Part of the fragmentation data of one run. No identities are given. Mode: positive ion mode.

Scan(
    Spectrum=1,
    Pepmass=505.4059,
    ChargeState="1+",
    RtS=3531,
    moz=np.array([254.2711, 277.3030, 283.1766, 415.4253, 433.4164, 459.4156, 469.4830, 477.4666, 487.4419, 488.3488]),
    h=np.array([5, 7, 5, 7, 16, 4, 8, 9, 100, 62])
)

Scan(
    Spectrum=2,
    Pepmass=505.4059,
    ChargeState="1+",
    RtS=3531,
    moz=np.array([267.1637, 282.3008, 415.3827, 449.2611, 461.3875, 469.5063, 477.7303, 487.4629, 488.3262, 489.5207]),
    h=np.array([6, 9, 11, 6, 8, 12, 12, 100, 61, 6])
)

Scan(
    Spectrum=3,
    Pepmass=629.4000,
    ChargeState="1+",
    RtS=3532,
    moz=np.array([341.3171, 342.3185, 343.3690, 345.3291, 377.3152, 404.4794, 573.3564, 610.7662, 611.6367, 612.5721]),
    h=np.array([100, 66, 32, 39, 24, 28, 23, 23, 98, 93])
)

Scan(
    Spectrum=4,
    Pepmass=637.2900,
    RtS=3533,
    moz=np.array([311.0376, 369.1680, 371.0385, 393.1042, 449.1333, 450.0698, 525.1949, 581.2625, 582.0903, 637.2957]),
    h=np.array([1, 4, 1, 2, 21, 1, 3, 32, 1, 100])
)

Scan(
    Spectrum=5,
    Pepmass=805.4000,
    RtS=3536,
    moz=np.array([184.0111, 184.9975, 194.9667, 387.2670, 418.2876, 419.2780, 444.3435, 445.3972, 786.6221, 787.6139]),
    h=np.array([100, 12, 41, 9, 10, 6, 12, 12, 12, 23])
)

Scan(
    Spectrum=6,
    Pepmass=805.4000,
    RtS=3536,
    moz=np.array([184.0490, 185.0370, 194.9905, 361.2354, 387.3565, 418.3697, 444.3313, 445.3608, 786.5812, 787.6016]),
    h=np.array([100, 7, 35, 5, 5, 7, 13, 10, 10, 21])
)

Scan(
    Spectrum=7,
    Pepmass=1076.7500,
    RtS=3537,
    moz=np.array([615.5399, 763.6998, 764.4208, 796.2842, 882.9329, 936.6409, 985.5256, 1017.0492, 1047.8694, 1058.9808]),
    h=np.array([78, 39, 100, 45, 44, 57, 51, 52, 51, 99])
)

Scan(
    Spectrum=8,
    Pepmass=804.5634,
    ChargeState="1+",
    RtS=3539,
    moz=np.array([184.0224, 220.2175, 361.3152, 387.3193, 418.2877, 444.2718, 609.6990, 663.5959, 786.6891, 787.6545]),
    h=np.array([100, 3, 12, 12, 20, 34, 4, 4, 38, 7])
)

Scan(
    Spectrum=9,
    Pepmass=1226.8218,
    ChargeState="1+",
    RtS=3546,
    moz=np.array([687.3396, 743.1617, 837.4618, 841.5575, 967.6893, 1023.6080, 1061.7469, 1079.6454, 1117.6996, 1164.0133]),
    h=np.array([49, 59, 57, 51, 63, 71, 100, 77, 88, 52])
)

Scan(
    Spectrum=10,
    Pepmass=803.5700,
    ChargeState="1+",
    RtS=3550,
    moz=np.array([184.0212, 219.0859, 220.0989, 221.1119, 418.3774, 505.1663, 729.3915, 730.4452, 785.6526, 786.5459]),
    h=np.array([20, 100, 80, 24, 8, 8, 7, 20, 21, 45])
)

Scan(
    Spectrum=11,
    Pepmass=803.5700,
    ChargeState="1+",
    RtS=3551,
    moz=np.array([183.9482, 203.1809, 219.1064, 220.0983, 221.1330, 561.2769, 563.3560, 730.3523, 785.4094, 786.5491]),
    h=np.array([24, 7, 100, 96, 19, 5, 5, 16, 24, 78])
)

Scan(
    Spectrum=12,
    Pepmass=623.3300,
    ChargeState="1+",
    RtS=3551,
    moz=np.array([117.0113, 147.0221, 165.0330, 215.0855, 353.1913, 361.1005, 387.1529, 417.1633, 434.1618, 623.3243]),
    h=np.array([100, 15, 16, 14, 25, 40, 17, 63, 22, 53])
)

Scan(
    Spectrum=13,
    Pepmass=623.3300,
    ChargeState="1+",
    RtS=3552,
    moz=np.array([361.1144, 387.1654, 417.1752, 418.0368, 434.1931, 510.2387, 511.2524, 566.3373, 567.2971]),
    h=np.array([15, 2, 100, 2, 3, 2, 4, 3, 12])
)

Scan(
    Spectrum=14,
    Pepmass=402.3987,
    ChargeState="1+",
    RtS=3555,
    moz=np.array([191.1882, 283.2803, 284.2938, 318.2275, 325.2232, 346.3037, 347.1186, 371.7839, 384.2859, 385.2222]),
    h=np.array([14, 52, 18, 13, 12, 30, 29, 15, 100, 73])
)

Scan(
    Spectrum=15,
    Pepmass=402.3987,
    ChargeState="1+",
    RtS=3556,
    moz=np.array([220.2235, 262.1696, 283.2227, 345.3360, 346.2291, 347.0508, 367.1890, 384.4430, 385.3624, 386.1605]),
    h=np.array([24, 31, 65, 21, 53, 19, 15, 100, 49, 20])
)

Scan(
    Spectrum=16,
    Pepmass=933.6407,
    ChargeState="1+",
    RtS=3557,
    moz=np.array([283.0402, 603.6006, 651.6438, 673.5342, 680.4816, 727.6960, 769.3215, 877.4481, 915.2499, 925.1882]),
    h=np.array([16, 12, 16, 50, 23, 11, 13, 100, 10, 14])
)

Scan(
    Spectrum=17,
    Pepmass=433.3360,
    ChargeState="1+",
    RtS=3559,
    moz=np.array([85.1131, 127.0740, 141.0495, 148.9580, 275.0738, 289.0761, 307.1653, 344.9670, 377.0270, 415.4146]),
    h=np.array([41, 62, 70, 32, 100, 96, 29, 50, 37, 70])
)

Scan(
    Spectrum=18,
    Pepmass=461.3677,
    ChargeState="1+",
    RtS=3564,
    moz=np.array([99.1278, 113.1254, 141.0967, 148.9587, 155.0530, 289.1547, 303.1818, 307.2097, 321.1452, 443.4543]),
    h=np.array([43, 8, 59, 11, 61, 100, 82, 36, 16, 8])
)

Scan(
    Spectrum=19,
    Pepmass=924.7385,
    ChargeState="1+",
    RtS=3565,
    moz=np.array([311.3616, 600.6050, 636.8002, 702.6342, 706.4664, 742.8077, 868.9757, 892.6886, 906.7799, 907.8177]),
    h=np.array([42, 26, 45, 37, 57, 32, 45, 27, 100, 28])
)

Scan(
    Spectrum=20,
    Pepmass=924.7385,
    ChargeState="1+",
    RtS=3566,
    moz=np.array([309.0398, 493.7087, 507.2717, 705.6274, 706.4888, 885.3119, 888.3802, 895.1002, 907.0205, 907.9655]),
    h=np.array([45, 31, 33, 35, 92, 51, 37, 45, 100, 87])
)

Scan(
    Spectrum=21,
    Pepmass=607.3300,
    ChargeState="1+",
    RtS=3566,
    moz=np.array([223.0544, 279.1175, 280.1208, 281.1233, 297.1284, 298.1317, 336.1845, 495.2008, 551.2670, 607.3284]),
    h=np.array([6, 31, 38, 17, 6, 7, 5, 5, 5, 100])
)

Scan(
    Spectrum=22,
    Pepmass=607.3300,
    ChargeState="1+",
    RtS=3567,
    moz=np.array([241.0509, 279.1263, 280.1169, 297.1458, 298.1173, 336.2073, 494.2724, 495.2611, 550.3020, 551.3245]),
    h=np.array([37, 95, 100, 33, 34, 38, 70, 52, 70, 67])
)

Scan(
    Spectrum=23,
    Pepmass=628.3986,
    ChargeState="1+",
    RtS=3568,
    moz=np.array([265.3053, 271.3148, 340.3158, 341.3458, 342.3372, 343.2887, 345.4214, 593.5511, 610.5901, 611.5883]),
    h=np.array([6, 7, 20, 100, 78, 6, 6, 9, 21, 13])
)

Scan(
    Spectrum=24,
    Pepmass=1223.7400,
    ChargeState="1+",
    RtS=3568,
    moz=np.array([443.1835, 499.2443, 500.2478, 501.2523, 555.3067, 556.3115, 557.3148, 611.3719, 612.3736, 613.3794]),
    h=np.array([4, 69, 100, 33, 45, 66, 24, 7, 11, 7])
)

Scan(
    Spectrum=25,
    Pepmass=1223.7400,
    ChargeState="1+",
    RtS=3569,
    moz=np.array([443.2195, 499.3288, 500.3263, 501.2818, 555.3754, 556.3585, 557.3949, 611.4268, 612.4556, 613.4375]),
    h=np.array([4, 24, 30, 11, 21, 28, 13, 56, 100, 51])
)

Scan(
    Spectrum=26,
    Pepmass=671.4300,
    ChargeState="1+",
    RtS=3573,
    moz=np.array([311.2578, 385.2400, 611.4639, 612.4714, 613.4041, 615.3528, 653.5508, 654.5636]),
    h=np.array([3, 2, 16, 100, 9, 3, 13, 11])
)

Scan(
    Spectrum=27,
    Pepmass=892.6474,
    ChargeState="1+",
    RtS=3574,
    moz=np.array([227.0607, 283.1649, 607.3766, 626.5706, 655.3323, 674.4966, 836.6954, 860.6558, 874.8148, 875.7468]),
    h=np.array([32, 36, 100, 37, 29, 32, 53, 21, 42, 82])
)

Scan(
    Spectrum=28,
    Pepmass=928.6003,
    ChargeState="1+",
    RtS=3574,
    moz=np.array([173.0979, 174.1015, 181.0278, 201.0931, 202.0963, 229.1622, 313.1222, 369.1867, 370.1901, 472.2331]),
    h=np.array([66, 22, 63, 73, 22, 13, 22, 100, 59, 12])
)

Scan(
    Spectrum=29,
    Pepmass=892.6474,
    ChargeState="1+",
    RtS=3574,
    moz=np.array([227.0983, 283.1356, 465.5023, 607.4954, 611.5424, 626.6097, 836.6421, 837.5483, 875.0361, 875.6840]),
    h=np.array([38, 53, 36, 100, 46, 61, 62, 44, 40, 65])
)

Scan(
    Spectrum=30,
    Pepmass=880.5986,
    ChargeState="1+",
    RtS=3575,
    moz=np.array([183.9838, 579.6589, 607.8145, 611.4230, 625.4905, 821.8733, 824.5654, 831.4885, 862.6354, 863.7402]),
    h=np.array([100, 6, 9, 33, 11, 5, 23, 7, 19, 12])
)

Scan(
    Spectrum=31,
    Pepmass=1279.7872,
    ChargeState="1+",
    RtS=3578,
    moz=np.array([675.3275, 836.7892, 847.4039, 917.6655, 965.5713, 1162.5748, 1179.7839, 1205.7183, 1248.0613, 1261.7313]),
    h=np.array([100, 16, 9, 13, 10, 13, 14, 18, 11, 19])
)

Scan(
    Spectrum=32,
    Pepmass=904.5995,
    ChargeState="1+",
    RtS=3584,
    moz=np.array([523.5060, 543.4926, 605.6984, 633.8004, 707.6519, 790.4987, 792.3572, 848.3643, 886.7224, 887.7350]),
    h=np.array([16, 36, 49, 18, 21, 31, 30, 44, 100, 46])
)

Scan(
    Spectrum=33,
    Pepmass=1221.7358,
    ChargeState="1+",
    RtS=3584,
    moz=np.array([443.1820, 499.2455, 555.3078, 611.3702]),
    h=np.array([5, 100, 68, 15])
)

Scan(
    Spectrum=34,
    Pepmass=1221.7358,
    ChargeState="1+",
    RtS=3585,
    moz=np.array([443.1479, 499.2495, 555.2864, 611.3374, 612.0369]),
    h=np.array([3, 34, 31, 100, 4])
)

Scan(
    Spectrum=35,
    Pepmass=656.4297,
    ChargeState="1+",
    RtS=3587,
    moz=np.array([443.1820, 499.2453, 555.3082, 611.3713]),
    h=np.array([5, 100, 78, 20])
)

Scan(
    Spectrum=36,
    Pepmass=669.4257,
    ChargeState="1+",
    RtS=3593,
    moz=np.array([250.2886, 277.2964, 295.3495, 340.1531, 488.8122, 489.6698, 611.5306, 624.7269, 652.0672, 652.7445]),
    h=np.array([27, 8, 39, 15, 33, 20, 60, 9, 100, 14])
)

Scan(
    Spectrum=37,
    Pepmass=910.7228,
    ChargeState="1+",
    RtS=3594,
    moz=np.array([283.0218, 284.0254, 335.8772, 341.3093, 421.1944, 496.2675, 499.2259, 607.3479, 628.5461, 650.5287]),
    h=np.array([100, 14, 2, 3, 2, 2, 4, 3, 10, 15])
)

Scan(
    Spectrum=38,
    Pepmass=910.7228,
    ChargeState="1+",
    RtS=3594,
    moz=np.array([283.0609, 283.9957, 627.6749, 628.6003, 649.4924, 650.5428, 651.4325, 668.6171]),
    h=np.array([23, 3, 3, 7, 19, 100, 3, 3])
)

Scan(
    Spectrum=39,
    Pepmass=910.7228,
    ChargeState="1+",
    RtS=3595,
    moz=np.array([282.9991, 284.0645, 628.6300, 649.5686, 650.5957, 668.6575, 892.7821]),
    h=np.array([25, 3, 6, 15, 100, 4, 2])
)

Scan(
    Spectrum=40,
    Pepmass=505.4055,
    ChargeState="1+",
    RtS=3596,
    moz=np.array([235.1816, 281.2805, 282.2978, 299.3369, 433.4092, 449.3943, 451.5003, 477.4814, 487.4606, 488.3470]),
    h=np.array([5, 21, 6, 8, 50, 5, 12, 7, 100, 36])
)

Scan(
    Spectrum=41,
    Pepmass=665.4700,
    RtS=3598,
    moz=np.array([184.0754, 185.0787, 495.2727, 496.2752, 497.2782, 552.3381, 553.3416, 608.3995, 609.4048, 665.4660]),
    h=np.array([29, 4, 7, 38, 51, 43, 100, 13, 68, 13])
)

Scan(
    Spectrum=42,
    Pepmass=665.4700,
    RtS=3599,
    moz=np.array([552.3936, 553.3655, 608.5103, 609.4303]),
    h=np.array([7, 14, 22, 100])
)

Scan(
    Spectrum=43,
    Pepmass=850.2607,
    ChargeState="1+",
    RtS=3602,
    moz=np.array([184.0753, 223.0667, 225.0445, 281.0539, 285.0140, 299.0651, 341.0217, 355.0735, 359.0323, 387.1944]),
    h=np.array([100, 10, 7, 6, 13, 17, 10, 49, 21, 5])
)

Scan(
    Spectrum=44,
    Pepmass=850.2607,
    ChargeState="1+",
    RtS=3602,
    moz=np.array([281.1270, 355.0865, 371.2029, 429.1281, 445.1679, 503.1863, 577.2364, 579.5450, 814.4553, 815.2433]),
    h=np.array([19, 73, 20, 21, 28, 26, 19, 12, 23, 100])
)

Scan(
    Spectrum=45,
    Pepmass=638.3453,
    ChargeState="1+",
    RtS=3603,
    moz=np.array([525.2817, 526.2429, 565.5736, 581.2496, 582.2684, 583.2532, 619.5823, 620.7224, 621.3716]),
    h=np.array([3, 4, 2, 19, 100, 3, 2, 11, 28])
)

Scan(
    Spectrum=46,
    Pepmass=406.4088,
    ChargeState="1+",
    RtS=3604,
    moz=np.array([142.1561, 247.2362, 265.2236, 371.4032, 388.4285, 389.4286]),
    h=np.array([100, 3, 2, 4, 2, 10])
)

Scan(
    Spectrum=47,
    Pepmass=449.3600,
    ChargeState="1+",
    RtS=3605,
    moz=np.array([85.0861, 141.0851, 142.0887, 289.1582, 290.1698, 291.1400, 308.3124, 309.1870, 430.4101, 431.4395]),
    h=np.array([23, 50, 39, 29, 57, 67, 17, 15, 17, 100])
)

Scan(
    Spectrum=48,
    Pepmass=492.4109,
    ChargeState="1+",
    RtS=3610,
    moz=np.array([228.2211, 282.2388, 447.2951, 448.0956, 474.4947, 475.4978]),
    h=np.array([8, 18, 100, 3, 11, 3])
)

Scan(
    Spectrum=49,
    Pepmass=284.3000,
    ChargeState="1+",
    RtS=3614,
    moz=np.array([149.1302, 150.1631, 172.1802, 178.1672, 200.2528, 213.2357, 228.2455, 249.2630, 266.2746, 267.2929]),
    h=np.array([3, 4, 3, 3, 4, 4, 4, 48, 54, 100])
)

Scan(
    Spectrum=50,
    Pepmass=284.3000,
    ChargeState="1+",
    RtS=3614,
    moz=np.array([114.1288, 142.0262, 158.1603, 228.0832, 247.2046, 248.2235, 249.2332, 256.2953, 266.2125, 267.2067]),
    h=np.array([4, 6, 8, 5, 5, 21, 47, 7, 48, 100])
)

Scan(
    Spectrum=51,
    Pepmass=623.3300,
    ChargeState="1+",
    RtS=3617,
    moz=np.array([117.0113, 147.0222, 165.0330, 215.0854, 353.1913, 361.1005, 387.1529, 417.1634, 434.1618, 623.3248]),
    h=np.array([100, 15, 17, 15, 29, 46, 23, 85, 15, 55])
)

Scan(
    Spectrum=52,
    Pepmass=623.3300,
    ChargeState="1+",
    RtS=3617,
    moz=np.array([361.0962, 417.1903, 417.8317, 433.1660, 434.1949, 511.2199, 566.3750, 567.3220]),
    h=np.array([16, 100, 4, 2, 3, 3, 3, 10])
)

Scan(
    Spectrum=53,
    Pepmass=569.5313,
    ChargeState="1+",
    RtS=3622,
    moz=np.array([312.3577, 457.1967, 471.3883, 479.5269, 497.5226, 511.4468, 513.2216, 551.5283, 552.5674, 553.4434]),
    h=np.array([5, 9, 5, 5, 14, 3, 100, 42, 37, 29])
)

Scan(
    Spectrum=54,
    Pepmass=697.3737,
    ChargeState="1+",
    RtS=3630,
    moz=np.array([209.1748, 305.3242, 323.3284, 324.1584, 340.0193, 487.2910, 678.8629, 680.2339, 681.0494]),
    h=np.array([3, 20, 100, 2, 29, 4, 5, 94, 3])
)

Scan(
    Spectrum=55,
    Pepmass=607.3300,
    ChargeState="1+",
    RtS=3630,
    moz=np.array([223.0541, 279.1174, 280.1208, 281.1234, 297.1274, 298.1313, 337.1865, 495.2030, 551.2646, 607.3281]),
    h=np.array([5, 25, 33, 18, 5, 6, 4, 4, 5, 100])
)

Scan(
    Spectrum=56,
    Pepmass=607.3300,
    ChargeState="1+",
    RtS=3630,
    moz=np.array([272.2135, 279.1203, 280.1176, 335.1975, 336.2173, 337.2030, 494.2485, 495.2762, 550.3389, 551.3502]),
    h=np.array([16, 35, 34, 22, 42, 27, 29, 22, 35, 100])
)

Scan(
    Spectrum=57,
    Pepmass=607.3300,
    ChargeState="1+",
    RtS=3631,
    moz=np.array([272.2052, 279.1198, 280.1145, 335.1717, 336.1942, 337.1828, 494.2549, 495.2300, 550.3500, 551.3167]),
    h=np.array([15, 36, 36, 24, 40, 29, 27, 23, 34, 100])
)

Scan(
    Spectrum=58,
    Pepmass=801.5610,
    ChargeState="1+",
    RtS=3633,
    moz=np.array([184.0752, 185.0789, 186.0805, 193.0420, 219.1765, 414.3994, 440.9437, 452.0507, 510.9786, 720.2096]),
    h=np.array([99, 13, 3, 3, 100, 2, 2, 2, 3, 3])
)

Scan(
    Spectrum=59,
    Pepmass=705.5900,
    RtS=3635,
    moz=np.array([184.0299, 185.0151, 186.0136, 564.5248, 687.5728]),
    h=np.array([100, 31, 13, 2, 21])
)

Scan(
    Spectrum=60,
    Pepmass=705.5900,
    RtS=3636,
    moz=np.array([184.0308, 185.0175, 186.0139, 687.6099]),
    h=np.array([100, 33, 13, 17])
)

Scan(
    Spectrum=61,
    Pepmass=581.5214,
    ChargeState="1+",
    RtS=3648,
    moz=np.array([437.3770, 491.4616, 509.4403, 510.1348, 525.1880, 563.4816]),
    h=np.array([11, 13, 100, 4, 9, 42])
)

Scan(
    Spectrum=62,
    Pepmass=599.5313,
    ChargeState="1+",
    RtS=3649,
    moz=np.array([313.2599, 314.0712, 470.3282, 494.5645, 512.6094, 522.4885, 527.4728, 543.3674, 581.4572, 582.4438]),
    h=np.array([35, 7, 7, 7, 7, 10, 13, 30, 100, 37])
)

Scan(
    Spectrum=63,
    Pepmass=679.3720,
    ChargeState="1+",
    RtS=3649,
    moz=np.array([95.0865, 163.8677, 184.0753, 185.0791, 186.0379, 288.2429, 351.3028, 493.2569, 549.3160, 605.3801]),
    h=np.array([6, 5, 100, 21, 6, 6, 6, 19, 26, 14])
)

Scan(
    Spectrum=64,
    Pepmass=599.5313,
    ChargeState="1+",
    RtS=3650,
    moz=np.array([313.2934, 315.3402, 333.3056, 470.4162, 527.4949, 541.3970, 543.3432, 581.5938, 582.5334, 590.6804]),
    h=np.array([45, 6, 6, 7, 11, 7, 22, 100, 36, 9])
)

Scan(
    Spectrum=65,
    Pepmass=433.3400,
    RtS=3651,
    moz=np.array([127.1414, 141.0691, 148.9472, 275.0677, 289.1104, 293.2203, 307.3178, 377.1847, 415.4187, 416.3203]),
    h=np.array([47, 46, 21, 84, 71, 27, 21, 38, 100, 27])
)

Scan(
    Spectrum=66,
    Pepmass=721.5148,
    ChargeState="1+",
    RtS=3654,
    moz=np.array([184.0317, 184.9966, 337.3721, 371.1369, 385.2889, 465.3518, 580.5333, 649.6575, 665.5220, 703.6522]),
    h=np.array([100, 32, 11, 10, 11, 14, 13, 10, 16, 23])
)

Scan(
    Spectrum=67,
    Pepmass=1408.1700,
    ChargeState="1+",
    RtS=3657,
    moz=np.array([686.5764, 690.6633, 703.6208, 704.6211, 705.6182, 717.9969, 719.7717, 886.6541, 887.6687, 888.6692]),
    h=np.array([5, 3, 65, 100, 66, 4, 3, 41, 87, 48])
)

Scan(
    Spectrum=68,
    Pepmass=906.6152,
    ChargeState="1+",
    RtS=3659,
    moz=np.array([183.9534, 521.6127, 651.6481, 732.6418, 846.7775, 850.6528, 861.6969, 874.5674, 888.8420, 889.8041]),
    h=np.array([43, 43, 63, 38, 25, 57, 87, 26, 80, 100])
)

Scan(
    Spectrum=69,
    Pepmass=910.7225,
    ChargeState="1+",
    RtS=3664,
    moz=np.array([283.2355, 309.3209, 650.5833, 653.5986, 691.5616, 805.7267, 854.5795, 874.6427, 892.7516, 905.8788]),
    h=np.array([48, 31, 86, 37, 48, 29, 31, 40, 100, 52])
)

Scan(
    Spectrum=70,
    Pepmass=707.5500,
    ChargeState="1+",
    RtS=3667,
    moz=np.array([184.0605, 185.0408, 651.4233]),
    h=np.array([100, 19, 26])
)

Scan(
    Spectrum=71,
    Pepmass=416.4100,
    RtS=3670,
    moz=np.array([117.0111, 147.0221, 147.1183, 165.0329, 210.9938, 215.0851, 215.1447, 229.0049, 305.0370, 361.1004]),
    h=np.array([83, 82, 67, 100, 21, 13, 12, 81, 42, 97])
)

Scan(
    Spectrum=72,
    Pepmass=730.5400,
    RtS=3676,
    moz=np.array([184.0023, 339.2497, 364.2294, 367.2832, 392.2830, 589.5640, 653.0614, 671.4824, 681.1414, 712.6149]),
    h=np.array([100, 6, 15, 5, 24, 7, 3, 8, 4, 8])
)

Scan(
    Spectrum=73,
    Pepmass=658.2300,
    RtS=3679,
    moz=np.array([163.0622, 181.0728, 237.0819, 238.0825, 239.0786, 311.1016, 312.1019, 313.0985]),
    h=np.array([5, 3, 100, 29, 41, 6, 3, 5])
)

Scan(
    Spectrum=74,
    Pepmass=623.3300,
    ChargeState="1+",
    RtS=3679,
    moz=np.array([117.0113, 147.0222, 165.0330, 353.1913, 361.1005, 371.2023, 387.1529, 417.1634, 434.1618, 623.3253]),
    h=np.array([100, 15, 17, 28, 44, 15, 20, 73, 15, 43])
)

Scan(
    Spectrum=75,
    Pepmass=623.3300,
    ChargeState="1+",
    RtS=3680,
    moz=np.array([361.1230, 417.2005, 417.8879, 434.1921, 510.2355, 511.2514, 566.3898, 567.3218]),
    h=np.array([16, 100, 5, 2, 2, 3, 3, 11])
)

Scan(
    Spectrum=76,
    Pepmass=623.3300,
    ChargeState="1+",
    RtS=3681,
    moz=np.array([361.0919, 387.1407, 417.1639, 418.0264, 434.1627, 511.2127, 566.2660, 567.2867]),
    h=np.array([16, 2, 100, 2, 3, 3, 3, 10])
)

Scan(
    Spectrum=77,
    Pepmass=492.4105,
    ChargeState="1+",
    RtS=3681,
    moz=np.array([228.1673, 236.2054, 264.2263, 265.2287, 282.2246, 447.3086, 462.4878, 473.4611, 474.4752, 475.3801]),
    h=np.array([24, 23, 32, 4, 41, 100, 7, 3, 56, 4])
)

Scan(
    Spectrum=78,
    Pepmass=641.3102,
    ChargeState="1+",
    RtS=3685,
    moz=np.array([249.2729, 267.2472, 340.0029, 584.3937, 622.6343, 623.6140, 624.3104]),
    h=np.array([5, 68, 30, 2, 5, 27, 100])
)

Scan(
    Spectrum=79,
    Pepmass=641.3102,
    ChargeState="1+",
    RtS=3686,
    moz=np.array([249.2369, 267.2705, 340.0187, 355.4017, 622.5211, 623.6451, 624.3332]),
    h=np.array([5, 64, 31, 3, 4, 28, 100])
)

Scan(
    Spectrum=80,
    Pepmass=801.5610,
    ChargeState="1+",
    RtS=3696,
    moz=np.array([111.9053, 125.0019, 184.0754, 185.0791, 219.1766, 283.2673, 311.2986, 606.5631, 696.7339, 719.6874]),
    h=np.array([2, 3, 100, 10, 35, 3, 3, 4, 2, 2])
)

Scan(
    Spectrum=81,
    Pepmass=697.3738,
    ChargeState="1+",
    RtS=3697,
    moz=np.array([305.2969, 311.3882, 323.3561, 336.2634, 340.0370, 395.4214, 396.4062, 458.3267, 679.0911, 680.2765]),
    h=np.array([27, 6, 100, 6, 28, 15, 16, 8, 15, 93])
)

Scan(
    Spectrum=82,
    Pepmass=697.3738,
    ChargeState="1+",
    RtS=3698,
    moz=np.array([305.3170, 323.3437, 336.3579, 340.0202, 395.4600, 396.4431, 457.4049, 678.8022, 679.7469, 680.3802]),
    h=np.array([19, 100, 7, 29, 11, 14, 6, 8, 32, 71])
)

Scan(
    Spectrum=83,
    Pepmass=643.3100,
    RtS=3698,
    moz=np.array([249.2396, 267.1949, 268.3228, 269.2602, 339.9955, 341.0287, 341.9489, 625.2119, 626.2529, 627.3394]),
    h=np.array([2, 28, 10, 11, 6, 6, 17, 19, 100, 2])
)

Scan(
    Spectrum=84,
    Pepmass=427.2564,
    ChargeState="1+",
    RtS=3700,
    moz=np.array([197.0138, 210.9932, 213.0089, 229.0040, 263.0617, 265.0772, 279.0932, 281.0722, 297.0675, 427.2561]),
    h=np.array([10, 10, 10, 24, 7, 21, 13, 17, 9, 100])
)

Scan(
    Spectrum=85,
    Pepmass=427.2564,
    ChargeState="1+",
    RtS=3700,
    moz=np.array([165.0112, 178.9926, 194.9252, 247.0353, 261.0380, 263.0240, 279.0107, 329.0728, 345.0985, 347.1728]),
    h=np.array([6, 62, 11, 98, 99, 9, 5, 100, 7, 6])
)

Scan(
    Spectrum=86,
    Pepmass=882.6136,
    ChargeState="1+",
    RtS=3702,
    moz=np.array([184.0176, 283.2402, 627.7048, 823.5359, 824.6013, 826.6085, 847.1234, 847.8698, 864.8608, 865.7786]),
    h=np.array([100, 4, 9, 5, 5, 4, 4, 14, 5, 11])
)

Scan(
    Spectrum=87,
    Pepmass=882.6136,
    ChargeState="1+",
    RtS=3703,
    moz=np.array([184.0775, 283.3053, 465.5424, 627.6680, 819.6127, 823.6559, 826.7147, 847.8457, 864.6439, 865.7205]),
    h=np.array([100, 6, 4, 6, 7, 4, 4, 10, 10, 9])
)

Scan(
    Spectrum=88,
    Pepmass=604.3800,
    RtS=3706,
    moz=np.array([223.0136, 241.0100, 279.1204, 297.1497, 335.2536, 343.1490, 399.2549, 437.2427, 493.2388, 549.3193]),
    h=np.array([26, 27, 100, 40, 42, 17, 20, 16, 65, 59])
)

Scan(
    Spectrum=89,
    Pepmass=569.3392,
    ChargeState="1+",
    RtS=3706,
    moz=np.array([240.9863, 323.0653, 325.0813, 337.0809, 339.0611, 389.1494, 405.1444, 407.1599, 487.2239, 489.2392]),
    h=np.array([14, 81, 14, 18, 16, 18, 100, 29, 34, 15])
)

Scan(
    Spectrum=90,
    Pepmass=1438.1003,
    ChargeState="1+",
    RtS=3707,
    moz=np.array([706.5298, 707.2875, 720.6293, 732.5977, 733.6296, 746.5726, 889.7255, 915.6255, 916.7052, 1379.1050]),
    h=np.array([94, 3, 11, 100, 4, 14, 5, 6, 2, 5])
)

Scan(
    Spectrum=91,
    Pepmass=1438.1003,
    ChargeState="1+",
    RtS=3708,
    moz=np.array([706.5653, 720.6139, 732.6202, 733.7103, 746.6011, 889.6794, 915.6730, 916.6337, 1379.0739]),
    h=np.array([85, 11, 100, 3, 13, 7, 6, 2, 5])
)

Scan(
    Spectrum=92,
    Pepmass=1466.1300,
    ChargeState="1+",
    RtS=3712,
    moz=np.array([732.5631, 733.6066, 734.5703, 746.6519, 747.6460, 748.6058, 760.7279, 916.7865, 917.7495, 1407.0083]),
    h=np.array([66, 100, 70, 10, 15, 9, 6, 7, 7, 8])
)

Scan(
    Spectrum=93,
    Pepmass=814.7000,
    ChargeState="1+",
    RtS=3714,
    moz=np.array([183.9979, 184.9939, 629.5734, 673.6288, 795.8556, 796.7571, 797.7150]),
    h=np.array([100, 11, 85, 7, 5, 20, 3])
)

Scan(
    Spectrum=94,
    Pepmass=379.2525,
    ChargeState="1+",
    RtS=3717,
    moz=np.array([193.0733, 243.1258, 259.1212, 261.1367, 275.1160, 277.1318, 311.1891, 327.1843, 329.1998, 379.2527]),
    h=np.array([10, 21, 44, 65, 6, 18, 61, 10, 100, 50])
)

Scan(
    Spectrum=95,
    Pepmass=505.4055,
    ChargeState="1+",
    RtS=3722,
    moz=np.array([267.2248, 281.2089, 417.4697, 433.4417, 449.5097, 450.4241, 451.5295, 487.5498, 488.4984, 497.1408]),
    h=np.array([6, 7, 6, 18, 23, 4, 31, 100, 44, 5])
)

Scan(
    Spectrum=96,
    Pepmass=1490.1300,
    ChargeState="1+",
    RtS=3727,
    moz=np.array([706.7379, 707.8167, 732.6257, 746.6516, 758.6395, 772.7422, 783.7030, 915.7123, 941.8324, 1431.2056]),
    h=np.array([3, 3, 86, 14, 100, 14, 5, 4, 5, 5])
)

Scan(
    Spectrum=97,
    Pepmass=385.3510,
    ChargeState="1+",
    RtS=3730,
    moz=np.array([159.1271, 217.1208, 231.1856, 241.1855, 255.2294, 257.2298, 275.2346, 285.2447, 303.2918, 367.3673]),
    h=np.array([15, 6, 6, 6, 6, 7, 5, 8, 10, 100])
)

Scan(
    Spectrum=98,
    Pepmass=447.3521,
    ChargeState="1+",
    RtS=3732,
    moz=np.array([85.0857, 99.0921, 141.0802, 148.9570, 287.8271, 289.0944, 307.1594, 411.3790, 429.4208]),
    h=np.array([28, 21, 84, 9, 5, 100, 36, 3, 6])
)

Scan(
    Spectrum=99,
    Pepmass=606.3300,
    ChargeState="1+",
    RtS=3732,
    moz=np.array([223.0541, 241.0645, 279.1172, 280.1206, 297.1286, 298.1317, 335.1802, 336.1839, 494.1985, 606.3254]),
    h=np.array([8, 5, 47, 34, 9, 6, 7, 8, 5, 100])
)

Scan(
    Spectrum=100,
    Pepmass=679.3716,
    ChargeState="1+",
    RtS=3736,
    moz=np.array([103.9290, 156.1146, 184.0753, 185.0788, 225.1113, 229.2641, 230.8734, 489.3459, 596.8890, 645.4271]),
    h=np.array([3, 2, 100, 16, 3, 2, 3, 3, 2, 3])
)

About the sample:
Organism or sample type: Mus musculus
Instrument: LTQ Orbitrap Velos
Preparation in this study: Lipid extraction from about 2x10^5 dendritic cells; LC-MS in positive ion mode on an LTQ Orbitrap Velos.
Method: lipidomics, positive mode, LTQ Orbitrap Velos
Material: dendritic cells
Time: 12 h
Treatment: West Nile virus wild type (WNV-NY)
Project: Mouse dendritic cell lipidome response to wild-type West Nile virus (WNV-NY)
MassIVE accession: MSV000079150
